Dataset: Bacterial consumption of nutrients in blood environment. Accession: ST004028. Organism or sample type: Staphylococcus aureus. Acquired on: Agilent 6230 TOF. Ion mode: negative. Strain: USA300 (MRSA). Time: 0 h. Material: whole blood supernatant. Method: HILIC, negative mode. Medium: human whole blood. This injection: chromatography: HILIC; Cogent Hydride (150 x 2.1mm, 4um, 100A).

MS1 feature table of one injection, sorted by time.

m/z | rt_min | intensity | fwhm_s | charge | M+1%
460.878 | 12.10 | 9.0e3 | 41 | - | -
158.846 | 12.10 | 7.6e3 | 10 | - | -
528.865 | 12.10 | 6.9e3 | 10 | - | -
164.835 | 12.11 | 3.2e4 | 8 | - | -
190.927 | 12.11 | 2.8e4 | 15 | - | -
126.880 | 12.11 | 2.3e4 | 9 | - | -
169.872 | 12.11 | 1.7e4 | 6 | - | -
128.877 | 12.11 | 1.4e4 | 9 | - | -
179.901 | 12.11 | 1.2e4 | 8 | - | -
262.935 | 12.11 | 1.1e4 | 7 | - | -
189.932 | 12.11 | 9.2e3 | 10 | - | -
187.860 | 12.11 | 8.6e3 | 10 | - | -
306.929 | 12.11 | 8.6e3 | 4 | - | -
238.857 | 12.11 | 7.5e3 | 7 | - | -
554.864 | 12.11 | 7.3e3 | 8 | - | -
189.858 | 12.11 | 6.2e3 | 4 | - | -
356.920 | 12.13 | 2.1e4 | 68 | - | -
320.887 | 12.13 | 1.2e4 | 6 | - | -
362.935 | 12.13 | 7.4e3 | 11 | - | -
274.955 | 12.15 | 1.4e4 | 16 | - | -
273.959 | 12.15 | 1.4e4 | 16 | - | -
294.884 | 12.15 | 1.2e4 | 40 | - | -
192.928 | 12.15 | 9.1e3 | 8 | - | -
532.869 | 12.15 | 8.5e3 | 35 | - | -
700.799 | 12.16 | 7.8e3 | 49 | - | -
191.943 | 12.16 | 6.6e3 | 26 | - | -
190.889 | 12.18 | 1.7e4 | 8 | - | -
198.925 | 12.18 | 8.3e3 | 8 | - | -
436.870 | 12.18 | 6.2e3 | 32 | - | -
392.894 | 12.20 | 1.3e4 | 34 | 1 | 27
192.887 | 12.20 | 1.3e4 | 10 | - | -
616.836 | 12.20 | 1.2e4 | 37 | 1 | 38
522.851 | 12.20 | 1.2e4 | 7 | 1 | 36
195.854 | 12.20 | 8.0e3 | 18 | - | -
720.791 | 12.20 | 7.1e3 | 44 | - | -
506.866 | 12.20 | 6.5e3 | 15 | - | -
418.892 | 12.21 | 4.1e4 | 34 | 1 | 24
372.900 | 12.21 | 3.8e4 | 58 | - | -
178.970 | 12.21 | 3.1e4 | 7 | - | -
486.878 | 12.23 | 1.9e4 | 43 | - | -
175.960 | 12.23 | 1.8e4 | 54 | - | -
402.914 | 12.23 | 1.7e4 | 31 | 1 | 39
197.857 | 12.23 | 8.3e3 | 5 | - | -
175.827 | 12.23 | 8.1e3 | 27 | - | -
518.839 | 12.23 | 7.1e3 | 18 | - | -
134.945 | 12.25 | 7.5e3 | 13 | - | -
470.896 | 12.25 | 6.6e3 | 4 | - | -
419.894 | 12.26 | 1.1e4 | 35 | - | -
590.836 | 12.26 | 1.1e4 | 46 | 1 | 41
420.892 | 12.26 | 1.0e4 | 38 | - | -
176.826 | 12.28 | 4.0e4 | 26 | - | -
262.932 | 12.28 | 1.3e4 | 22 | - | -
90.129 | 12.28 | 1.1e4 | 13 | - | -
278.909 | 12.28 | 1.0e4 | 26 | - | -
1037.994 | 12.28 | 8.3e3 | 19 | - | -
792.846 | 12.28 | 6.3e3 | 21 | - | -
111.863 | 12.30 | 7.4e3 | 8 | - | -
258.936 | 12.31 | 1.6e4 | 6 | - | -
240.952 | 12.31 | 1.5e4 | 11 | - | -
476.859 | 12.31 | 1.1e4 | 67 | - | -
554.856 | 12.31 | 7.8e3 | 19 | - | -
550.850 | 12.31 | 6.8e3 | 38 | - | -
636.821 | 12.31 | 6.2e3 | 41 | - | -
144.920 | 12.33 | 2.3e4 | 14 | - | -
284.931 | 12.33 | 2.2e4 | 78 | - | -
522.851 | 12.33 | 1.3e4 | 36 | - | -
1022.659 | 12.33 | 7.8e3 | 6 | - | -
173.830 | 12.35 | 2.5e4 | 26 | - | -
132.920 | 12.35 | 1.6e4 | 18 | - | -
538.832 | 12.35 | 1.4e4 | 33 | - | -
564.829 | 12.36 | 2.2e4 | 31 | - | -
548.850 | 12.36 | 1.8e4 | 33 | 1 | 32
408.872 | 12.36 | 1.3e4 | 29 | - | -
606.817 | 12.36 | 1.3e4 | 43 | 1 | 28
652.808 | 12.36 | 8.0e3 | 39 | - | -
233.949 | 12.36 | 6.4e3 | 9 | - | -
502.858 | 12.40 | 2.6e4 | 40 | - | -
246.852 | 12.40 | 2.1e4 | 26 | - | -
250.846 | 12.40 | 1.5e4 | 20 | - | -
632.816 | 12.40 | 1.5e4 | 38 | - | -
694.789 | 12.40 | 1.0e4 | 33 | - | -
148.898 | 12.40 | 9.6e3 | 14 | - | -
268.935 | 12.40 | 6.9e3 | 23 | - | -
328.752 | 12.40 | 6.7e3 | 11 | - | -
190.892 | 12.41 | 4.1e4 | 9 | - | -
140.866 | 12.41 | 2.9e4 | 25 | - | -
192.889 | 12.41 | 2.7e4 | 10 | - | -
171.833 | 12.41 | 2.4e4 | 27 | - | -
248.850 | 12.41 | 2.4e4 | 22 | - | -
256.882 | 12.41 | 1.3e4 | 4 | - | -
198.922 | 12.41 | 1.3e4 | 12 | - | -
574.332 | 12.41 | 9.0e3 | 15 | 1 | 47
326.756 | 12.41 | 7.8e3 | 6 | - | -
736.775 | 12.41 | 7.6e3 | 43 | - | -
678.808 | 12.41 | 7.1e3 | 40 | - | -
324.758 | 12.41 | 7.1e3 | 10 | - | -
100.913 | 12.41 | 7.0e3 | 27 | - | -
762.771 | 12.41 | 6.9e3 | 36 | - | -
200.918 | 12.41 | 6.5e3 | 20 | - | -
146.901 | 12.43 | 1.4e4 | 15 | - | -
328.880 | 12.43 | 8.0e3 | 15 | - | -
668.791 | 12.43 | 7.9e3 | 37 | - | -
252.843 | 12.43 | 7.3e3 | 15 | - | -
194.886 | 12.43 | 7.1e3 | 16 | - | -
302.877 | 12.43 | 7.0e3 | 14 | - | -
320.875 | 12.43 | 6.7e3 | 6 | - | -
438.867 | 12.43 | 6.2e3 | 29 | - | -
306.929 | 12.46 | 1.8e4 | 15 | - | -
202.956 | 12.46 | 6.2e3 | 14 | - | -
132.941 | 12.48 | 1.0e4 | 4 | - | -
278.913 | 12.48 | 9.5e3 | 13 | - | -
320.887 | 12.48 | 6.7e3 | 10 | - | -
518.840 | 12.55 | 7.3e3 | 27 | - | -
648.797 | 12.55 | 6.7e3 | 61 | - | -
144.920 | 12.56 | 1.5e4 | 18 | - | -
570.844 | 12.56 | 1.2e4 | 57 | - | -
234.944 | 12.56 | 7.2e3 | 22 | - | -
388.880 | 12.58 | 9.2e3 | 40 | - | -
262.938 | 12.58 | 8.5e3 | 10 | - | -
516.851 | 12.58 | 6.2e3 | 37 | - | -
182.977 | 12.61 | 1.1e4 | 24 | - | -
542.847 | 12.61 | 6.7e3 | 23 | - | -
674.801 | 12.63 | 8.4e3 | 53 | - | -
586.822 | 12.63 | 7.3e3 | 70 | - | -
386.896 | 12.65 | 1.3e4 | 35 | - | -
136.986 | 12.68 | 1.5e4 | 33 | - | -
267.938 | 12.68 | 7.6e3 | 11 | - | -
162.965 | 12.68 | 6.3e3 | 4 | - | -
412.892 | 12.70 | 1.2e4 | 41 | - | -
358.920 | 12.70 | 6.9e3 | 40 | - | -
658.818 | 12.70 | 6.2e3 | 58 | - | -
612.825 | 12.71 | 7.6e3 | 40 | - | -
370.914 | 12.71 | 6.3e3 | 31 | - | -
544.839 | 12.73 | 9.4e3 | 203 | - | -
554.851 | 12.73 | 6.9e3 | 11 | - | -
638.824 | 12.73 | 6.6e3 | 46 | - | -
480.875 | 12.75 | 6.9e3 | 21 | - | -
258.938 | 12.76 | 1.9e4 | 31 | - | -
110.984 | 12.76 | 1.9e4 | 31 | - | -
440.886 | 12.76 | 1.3e4 | 59 | - | -
186.964 | 12.76 | 1.2e4 | 34 | - | -
184.948 | 12.76 | 1.0e4 | 31 | - | -
508.868 | 12.76 | 8.1e3 | 21 | - | -
168.956 | 12.78 | 1.1e4 | 17 | - | -
346.906 | 12.78 | 9.9e3 | 39 | - | -
267.941 | 12.78 | 9.8e3 | 39 | - | -
482.871 | 12.78 | 8.4e3 | 25 | - | -
528.857 | 12.78 | 7.1e3 | 4 | - | -
146.961 | 12.78 | 6.6e3 | 13 | - | -
638.814 | 12.78 | 6.5e3 | 6 | - | -
454.877 | 12.78 | 6.4e3 | 20 | - | -
281.937 | 12.80 | 1.3e4 | 35 | - | -
190.954 | 12.81 | 2.3e4 | 22 | - | -
220.962 | 12.81 | 2.0e4 | 24 | - | -
350.922 | 12.81 | 1.2e4 | 28 | - | -
189.960 | 12.81 | 1.0e4 | 25 | - | -
378.138 | 12.81 | 9.8e3 | 10 | - | -
362.913 | 12.81 | 8.8e3 | 10 | - | -
84.986 | 12.81 | 7.5e3 | 20 | - | -
550.855 | 12.81 | 7.0e3 | 15 | - | -
366.918 | 12.81 | 6.6e3 | 19 | - | -
216.956 | 12.83 | 3.7e4 | 30 | - | -
132.920 | 12.83 | 9.9e3 | 18 | - | -
424.889 | 12.83 | 7.7e3 | 19 | - | -
450.868 | 12.83 | 6.2e3 | 32 | - | -
292.937 | 12.85 | 2.3e4 | 39 | - | -
132.950 | 12.85 | 1.1e4 | 18 | - | -
300.930 | 12.85 | 1.1e4 | 16 | - | -
396.903 | 12.85 | 7.2e3 | 12 | - | -
418.886 | 12.86 | 1.5e4 | 17 | - | -
205.957 | 12.86 | 1.3e4 | 39 | - | -
484.858 | 12.86 | 6.3e3 | 33 | - | -
1037.995 | 12.88 | 9.4e3 | 21 | - | -
402.895 | 12.88 | 9.2e3 | 23 | - | -
388.896 | 12.88 | 9.0e3 | 29 | - | -
456.869 | 12.88 | 6.4e3 | 24 | - | -
306.936 | 12.90 | 3.7e4 | 34 | - | -
265.942 | 12.90 | 3.0e4 | 31 | - | -
270.944 | 12.91 | 9.8e3 | 14 | - | -
1022.588 | 12.91 | 8.7e3 | 7 | - | -
400.903 | 12.91 | 8.6e3 | 138 | - | -
360.913 | 12.91 | 7.9e3 | 41 | - | -
382.897 | 12.91 | 7.8e3 | 42 | - | -
508.860 | 12.91 | 7.4e3 | 38 | - | -
460.871 | 12.93 | 8.2e3 | 70 | - | -
444.870 | 12.93 | 7.3e3 | 17 | - | -
416.881 | 12.93 | 6.4e3 | 18 | - | -
528.851 | 12.93 | 6.3e3 | 14 | - | -
410.893 | 12.95 | 1.0e4 | 38 | - | -
171.832 | 12.95 | 1.0e4 | 20 | - | -
548.838 | 12.95 | 6.6e3 | 18 | - | -
522.849 | 12.95 | 6.6e3 | 7 | - | -
236.954 | 12.95 | 6.2e3 | 12 | - | -
324.927 | 12.96 | 1.7e4 | 42 | - | -
164.835 | 12.96 | 1.6e4 | 20 | - | -
268.938 | 12.96 | 1.2e4 | 42 | - | -
278.944 | 12.96 | 6.9e3 | 9 | - | -
162.838 | 13.00 | 4.1e4 | 20 | - | -
308.931 | 13.00 | 1.9e4 | 69 | - | -
340.924 | 13.00 | 1.6e4 | 45 | - | -
258.934 | 13.00 | 1.3e4 | 26 | - | -
239.943 | 13.00 | 9.8e3 | 30 | - | -
376.900 | 13.00 | 6.8e3 | 42 | - | -
660.799 | 13.00 | 6.3e3 | 12 | - | -
254.939 | 13.01 | 3.9e4 | 25 | - | -
206.961 | 13.01 | 2.1e4 | 18 | - | -
136.999 | 13.01 | 8.3e3 | 10 | - | -
334.918 | 13.03 | 2.1e4 | 51 | - | -
162.962 | 13.05 | 1.7e4 | 28 | - | -
342.926 | 13.05 | 1.1e4 | 32 | - | -
314.925 | 13.06 | 3.4e4 | 41 | 1 | 20
326.918 | 13.06 | 1.1e4 | 53 | - | -
175.967 | 13.06 | 7.3e3 | 15 | - | -
250.946 | 13.08 | 3.3e4 | 36 | - | -
224.944 | 13.08 | 1.9e4 | 24 | - | -
276.944 | 13.08 | 1.2e4 | 45 | - | -
362.915 | 13.08 | 9.9e3 | 22 | - | -
223.949 | 13.08 | 8.9e3 | 16 | - | -
252.948 | 13.08 | 7.4e3 | 22 | - | -
316.929 | 13.10 | 3.0e4 | 35 | - | -
300.924 | 13.11 | 2.6e4 | 31 | - | -
318.920 | 13.11 | 1.3e4 | 46 | - | -
176.957 | 13.11 | 1.2e4 | 65 | - | -
299.934 | 13.11 | 9.6e3 | 41 | - | -
408.892 | 13.11 | 8.2e3 | 31 | - | -
394.894 | 13.11 | 8.2e3 | 68 | - | -
275.947 | 13.11 | 6.8e3 | 33 | - | -
358.919 | 13.13 | 7.3e3 | 8 | - | -
144.923 | 13.15 | 3.2e4 | 96 | - | -
376.903 | 13.15 | 6.8e3 | 43 | - | -
302.917 | 13.16 | 9.0e3 | 70 | - | -
434.876 | 13.16 | 6.4e3 | 20 | - | -
416.903 | 13.23 | 7.5e3 | 27 | - | -
268.943 | 13.23 | 6.8e3 | 5 | - | -
388.890 | 13.26 | 7.7e3 | 14 | - | -
374.908 | 13.28 | 8.3e3 | 62 | - | -
1037.991 | 13.28 | 8.1e3 | 13 | - | -
368.897 | 13.28 | 6.9e3 | 23 | - | -
110.998 | 13.28 | 6.7e3 | 8 | - | -
194.968 | 13.30 | 1.7e4 | 29 | - | -
474.860 | 13.31 | 7.7e3 | 73 | - | -
212.964 | 13.33 | 2.3e4 | 122 | - | -
287.953 | 13.33 | 6.8e3 | 14 | - | -
171.063 | 13.35 | 6.4e3 | 14 | - | -
262.926 | 13.35 | 6.4e3 | 13 | - | -
262.921 | 13.38 | 7.4e3 | 11 | - | -
196.949 | 13.41 | 1.2e4 | 158 | - | -
220.959 | 13.43 | 1.1e4 | 74 | - | -
131.957 | 13.43 | 6.5e3 | 78 | - | -
524.844 | 13.43 | 6.2e3 | 89 | - | -
258.928 | 13.45 | 8.4e3 | 12 | - | -
424.890 | 13.45 | 6.7e3 | 48 | - | -
398.896 | 13.46 | 7.3e3 | 76 | - | -
181.975 | 13.48 | 6.8e3 | 109 | - | -
171.064 | 13.55 | 7.2e3 | 63 | - | -
198.965 | 13.55 | 6.6e3 | 37 | - | -
250.954 | 13.56 | 1.3e4 | 7 | - | -
255.955 | 13.56 | 6.9e3 | 5 | - | -
410.890 | 13.58 | 8.1e3 | 27 | - | -
175.968 | 13.58 | 7.9e3 | 32 | - | -
262.927 | 13.58 | 7.6e3 | 7 | - | -
216.944 | 13.61 | 9.3e3 | 16 | - | -
258.928 | 13.61 | 7.6e3 | 16 | - | -
466.869 | 13.61 | 6.3e3 | 33 | - | -
137.004 | 13.63 | 1.0e4 | 99 | - | -
186.920 | 13.63 | 6.2e3 | 11 | - | -
235.034 | 13.65 | 7.1e3 | 9 | - | -
1023.577 | 13.66 | 6.5e3 | 6 | - | -
326.912 | 13.68 | 9.4e3 | 37 | - | -
514.872 | 13.68 | 6.2e3 | 36 | - | -
316.936 | 13.70 | 1.4e4 | 52 | - | -
220.957 | 13.73 | 9.2e3 | 12 | - | -
186.970 | 13.73 | 6.3e3 | 9 | - | -
362.910 | 13.75 | 7.6e3 | 45 | - | -
1065.926 | 13.76 | 8.7e3 | 130 | - | -
234.913 | 13.76 | 7.1e3 | 28 | - | -
416.902 | 13.80 | 7.1e3 | 27 | - | -
250.955 | 13.81 | 1.0e4 | 18 | - | -
213.018 | 13.81 | 8.7e3 | 87 | - | -
262.925 | 13.81 | 7.0e3 | 39 | - | -
1022.585 | 13.83 | 9.3e3 | 7 | - | -
266.937 | 13.88 | 1.1e4 | 9 | - | -
240.946 | 13.88 | 8.5e3 | 15 | - | -
224.943 | 13.88 | 6.7e3 | 14 | - | -
211.969 | 13.90 | 1.4e4 | 88 | - | -
482.865 | 13.90 | 8.5e3 | 35 | - | -
508.863 | 13.90 | 7.3e3 | 33 | - | -
410.889 | 13.91 | 7.2e3 | 30 | - | -
209.972 | 13.93 | 2.0e4 | 164 | - | -
283.005 | 13.93 | 1.4e4 | 86 | - | -
255.958 | 13.93 | 9.1e3 | 48 | - | -
113.603 | 13.93 | 7.7e3 | 9 | - | -
258.924 | 13.93 | 6.5e3 | 7 | - | -
194.962 | 13.95 | 2.0e4 | 36 | - | -
656.879 | 13.96 | 1.1e4 | 119 | - | -
302.910 | 13.96 | 6.8e3 | 8 | - | -
192.971 | 13.98 | 1.8e4 | 70 | - | -
266.938 | 13.98 | 8.6e3 | 11 | - | -
235.947 | 13.98 | 6.2e3 | 6 | - | -
250.958 | 14.01 | 9.4e3 | 9 | - | -
216.945 | 14.01 | 8.0e3 | 15 | - | -
398.898 | 14.03 | 6.5e3 | 42 | - | -
368.895 | 14.05 | 8.2e3 | 42 | - | -
175.970 | 14.05 | 7.8e3 | 23 | - | -
474.860 | 14.06 | 6.4e3 | 12 | - | -
430.861 | 14.06 | 6.4e3 | 12 | - | -
302.910 | 14.08 | 7.4e3 | 40 | - | -
550.851 | 14.08 | 7.3e3 | 20 | - | -
308.925 | 14.08 | 6.5e3 | 70 | - | -
171.066 | 14.10 | 6.5e3 | 9 | - | -
466.877 | 14.11 | 6.2e3 | 11 | - | -
374.906 | 14.15 | 6.6e3 | 61 | - | -
296.946 | 14.15 | 6.5e3 | 16 | - | -
566.825 | 14.15 | 6.4e3 | 97 | - | -
1038.012 | 14.20 | 8.7e3 | 6 | - | -
178.843 | 14.20 | 6.8e3 | 66 | - | -
135.971 | 14.21 | 1.2e4 | 143 | - | -
408.895 | 14.21 | 8.9e3 | 65 | - | -
281.006 | 14.21 | 6.3e3 | 10 | - | -
322.913 | 14.21 | 6.2e3 | 12 | - | -
1021.637 | 14.23 | 1.2e4 | 6 | - | -
160.975 | 14.23 | 9.3e3 | 23 | - | -
262.922 | 14.23 | 6.5e3 | 17 | - | -
524.841 | 14.23 | 6.2e3 | 41 | - | -
157.009 | 14.25 | 1.8e4 | 161 | - | -
186.970 | 14.26 | 7.8e3 | 38 | - | -
266.938 | 14.26 | 7.0e3 | 16 | - | -
326.911 | 14.26 | 6.9e3 | 4 | - | -
460.871 | 14.26 | 6.2e3 | 33 | - | -
456.859 | 14.26 | 6.2e3 | 111 | - | -
446.890 | 14.28 | 7.0e3 | 10 | - | -
362.904 | 14.28 | 6.9e3 | 6 | - | -
235.033 | 14.30 | 7.2e3 | 79 | - | -
240.946 | 14.30 | 7.1e3 | 5 | - | -
424.898 | 14.30 | 6.5e3 | 14 | - | -
240.941 | 14.36 | 7.8e3 | 22 | - | -
258.923 | 14.40 | 7.1e3 | 10 | - | -
524.834 | 14.40 | 6.5e3 | 13 | - | -
514.869 | 14.40 | 6.5e3 | 14 | - | -
482.867 | 14.41 | 8.1e3 | 64 | - | -
370.896 | 14.41 | 6.5e3 | 53 | - | -
175.965 | 14.43 | 7.7e3 | 24 | - | -
324.919 | 14.43 | 7.2e3 | 18 | - | -
1021.628 | 14.46 | 1.2e4 | 14 | - | -
416.900 | 14.46 | 7.0e3 | 37 | - | -
90.129 | 14.48 | 1.8e4 | 23 | - | -
192.971 | 14.48 | 1.6e4 | 41 | - | -
231.951 | 14.48 | 6.4e3 | 8 | - | -
290.935 | 14.51 | 1.0e4 | 7 | - | -
550.850 | 14.53 | 7.3e3 | 36 | - | -
524.841 | 14.55 | 6.2e3 | 7 | - | -
290.939 | 14.56 | 9.9e3 | 15 | - | -
222.947 | 14.56 | 7.2e3 | 6 | - | -
284.929 | 14.56 | 6.2e3 | 19 | - | -
178.843 | 14.58 | 6.4e3 | 22 | - | -
250.957 | 14.60 | 8.0e3 | 27 | - | -
392.894 | 14.60 | 6.7e3 | 52 | - | -
205.958 | 14.60 | 6.3e3 | 32 | - | -
160.974 | 14.61 | 7.7e3 | 14 | - | -
231.954 | 14.61 | 7.3e3 | 84 | - | -
1023.573 | 14.61 | 7.0e3 | 11 | - | -
194.961 | 14.63 | 1.8e4 | 24 | - | -
231.957 | 14.63 | 7.1e3 | 10 | - | -
466.874 | 14.63 | 6.4e3 | 25 | - | -
316.934 | 14.66 | 1.2e4 | 9 | - | -
278.919 | 14.66 | 6.6e3 | 9 | - | -
266.937 | 14.68 | 7.3e3 | 28 | - | -
116.928 | 14.70 | 7.0e3 | 37 | - | -
508.861 | 14.73 | 7.3e3 | 26 | - | -
90.136 | 14.75 | 1.8e4 | 10 | - | -
290.936 | 14.76 | 1.0e4 | 19 | - | -
408.892 | 14.78 | 7.1e3 | 15 | - | -
398.897 | 14.80 | 6.4e3 | 22 | - | -
364.913 | 14.80 | 6.4e3 | 23 | - | -
316.937 | 14.85 | 1.3e4 | 41 | - | -
334.919 | 14.85 | 8.2e3 | 9 | - | -
284.932 | 14.85 | 6.5e3 | 12 | - | -
302.913 | 14.85 | 6.3e3 | 13 | - | -
160.975 | 14.88 | 8.6e3 | 26 | - | -
550.852 | 14.88 | 6.9e3 | 21 | - | -
508.864 | 14.88 | 6.8e3 | 36 | - | -
476.857 | 14.88 | 6.8e3 | 39 | - | -
240.941 | 14.88 | 6.2e3 | 12 | - | -
129.975 | 14.90 | 2.8e4 | 153 | - | -
340.925 | 14.90 | 7.6e3 | 13 | - | -
524.841 | 14.90 | 6.9e3 | 28 | - | -
137.004 | 14.93 | 9.1e3 | 77 | - | -
171.064 | 14.93 | 8.6e3 | 81 | - | -
424.894 | 14.93 | 6.6e3 | 53 | - | -
262.925 | 14.93 | 6.6e3 | 20 | - | -
175.968 | 14.93 | 6.5e3 | 12 | - | -
90.133 | 14.95 | 1.8e4 | 12 | - | -
476.857 | 14.95 | 6.7e3 | 34 | - | -
231.957 | 14.95 | 6.6e3 | 8 | - | -
283.005 | 14.98 | 8.6e3 | 46 | - | -
394.893 | 14.98 | 8.3e3 | 81 | - | -
258.922 | 14.98 | 7.6e3 | 31 | - | -
186.972 | 15.03 | 6.5e3 | 29 | - | -
392.893 | 15.06 | 7.4e3 | 36 | - | -
498.843 | 15.06 | 6.7e3 | 38 | - | -
